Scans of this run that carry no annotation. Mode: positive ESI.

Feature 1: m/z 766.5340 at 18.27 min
mz	I(rel)
117.0552	35
133.0867	26
146.9825	282
184.0742	999
339.2911	27
340.2943	36
341.2982	21
561.4899	134
583.4720	217
625.5120	104
707.4649	62

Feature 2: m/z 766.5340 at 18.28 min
mz	I(rel)
184.0231	197
364.3063	20
583.5145	197
623.5208	89
624.5947	182
625.5463	999
707.4669	951
748.7405	20
749.5304	93

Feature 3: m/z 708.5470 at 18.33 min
mz	I(rel)
184.0504	29
184.0743	999
185.0778	275
186.0786	112

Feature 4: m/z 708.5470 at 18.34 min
mz	I(rel)
184.0556	999
185.0294	292
186.0582	129

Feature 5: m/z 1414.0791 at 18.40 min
mz	I(rel)
706.5787	677
707.6074	999
708.6001	540
720.5965	85
721.6197	149
722.6045	91
889.7953	30
890.7974	53
891.6934	39
1355.1570	65

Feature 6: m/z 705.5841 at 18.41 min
mz	I(rel)
184.0744	999
185.0779	307
186.0790	113

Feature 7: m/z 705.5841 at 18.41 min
mz	I(rel)
184.0758	999
185.1126	204
186.1463	111
687.7241	216

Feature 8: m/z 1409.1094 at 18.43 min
mz	I(rel)
685.6641	26
703.5234	579
706.4913	788
717.5394	28
720.5252	89
888.0151	24
889.5267	999
890.1498	27

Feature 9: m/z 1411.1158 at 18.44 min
mz	I(rel)
685.6760	34
703.5626	376
704.5706	541
705.5789	284
706.6129	379
707.5591	671
708.5623	415
717.7473	21
718.7283	49
720.7350	39
721.5674	72
722.5815	37
886.5300	26
887.8242	40
889.5020	466
890.5986	999
891.5652	631
892.5695	24
1351.7711	24

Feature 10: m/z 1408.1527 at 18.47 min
mz	I(rel)
367.2693	25
686.7388	28
687.6072	23
703.5398	743
704.5888	999
705.6449	517
717.7013	34
718.6973	53
884.8291	22
886.0345	78
886.7749	449
887.7091	799
888.7144	448
889.4540	20

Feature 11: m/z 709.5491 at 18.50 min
mz	I(rel)
184.0740	999
185.0776	386
186.0785	301
187.0816	46
526.5193	32
650.5118	47

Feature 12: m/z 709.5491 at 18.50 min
mz	I(rel)
184.0359	999
185.0414	374
186.0308	397
187.0215	46
650.5305	212

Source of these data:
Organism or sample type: Homo sapiens
Mass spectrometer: LTQ Orbitrap Velos
Study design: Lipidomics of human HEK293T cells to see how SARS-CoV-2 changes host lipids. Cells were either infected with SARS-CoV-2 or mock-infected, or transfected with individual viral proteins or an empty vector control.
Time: 48 h
Material: cells
Treatment: viral protein NSP13 plasmid
Strain: HEK293T
Dataset: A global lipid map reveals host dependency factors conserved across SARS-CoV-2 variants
